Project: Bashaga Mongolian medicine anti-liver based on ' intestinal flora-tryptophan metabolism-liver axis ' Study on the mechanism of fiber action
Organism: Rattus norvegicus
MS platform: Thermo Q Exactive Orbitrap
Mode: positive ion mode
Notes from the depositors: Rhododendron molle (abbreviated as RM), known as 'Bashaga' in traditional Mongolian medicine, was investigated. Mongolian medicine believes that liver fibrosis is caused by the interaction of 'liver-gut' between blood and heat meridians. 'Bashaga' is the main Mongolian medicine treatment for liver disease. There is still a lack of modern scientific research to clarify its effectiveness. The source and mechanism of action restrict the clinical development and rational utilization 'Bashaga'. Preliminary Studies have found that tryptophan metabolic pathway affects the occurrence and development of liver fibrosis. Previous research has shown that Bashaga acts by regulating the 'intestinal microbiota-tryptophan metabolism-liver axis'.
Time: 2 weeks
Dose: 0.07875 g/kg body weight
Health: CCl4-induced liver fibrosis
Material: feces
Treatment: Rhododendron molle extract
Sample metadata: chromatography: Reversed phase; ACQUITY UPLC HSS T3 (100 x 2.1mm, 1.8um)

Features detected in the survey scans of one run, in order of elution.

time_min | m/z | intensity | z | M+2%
0.21 | 159.963 | 2.3e5 | - | -
0.25 | 131.930 | 1.3e6 | - | -
0.25 | 154.967 | 6.3e5 | - | -
0.43 | 143.997 | 6.0e5 | - | -
0.61 | 154.990 | 1.7e6 | - | -
0.61 | 131.930 | 1.4e6 | - | -
0.61 | 137.964 | 4.3e5 | - | -
0.61 | 211.931 | 1.7e5 | - | -
0.65 | 111.969 | 1.4e6 | - | -
0.65 | 155.975 | 1.2e6 | - | -
0.65 | 142.967 | 1.1e6 | - | -
0.79 | 128.019 | 7.7e5 | - | -
0.90 | 427.357 | 4.0e5 | 1 | -
0.90 | 283.263 | 3.6e5 | - | -
0.90 | 411.362 | 2.0e5 | - | -
0.90 | 357.279 | 1.9e5 | - | -
0.90 | 265.253 | 1.8e5 | - | -
0.93 | 120.024 | 2.3e6 | - | -
0.93 | 143.959 | 1.5e6 | - | -
0.93 | 111.969 | 1.3e6 | - | -
0.93 | 224.927 | 6.0e5 | - | -
1.08 | 141.953 | 3.6e5 | - | -
1.15 | 258.990 | 1.4e6 | - | -
1.15 | 221.931 | 1.2e6 | 1 | -
1.15 | 146.165 | 7.7e5 | - | -
1.15 | 272.903 | 7.4e5 | - | -
1.15 | 145.009 | 6.6e5 | - | -
1.15 | 128.013 | 5.5e5 | - | -
1.15 | 227.944 | 4.2e5 | - | -
1.15 | 260.987 | 3.5e5 | - | -
1.15 | 237.971 | 3.5e5 | - | -
1.15 | 235.015 | 3.5e5 | - | -
1.15 | 231.971 | 2.7e5 | - | -
1.15 | 176.933 | 2.7e5 | - | -
1.15 | 160.046 | 2.6e5 | - | -
1.18 | 190.989 | 2.5e6 | - | -
1.18 | 265.015 | 2.4e6 | 1 | -
1.18 | 156.014 | 2.3e6 | 1 | 14
1.18 | 147.031 | 2.2e6 | - | -
1.18 | 268.948 | 2.2e6 | - | -
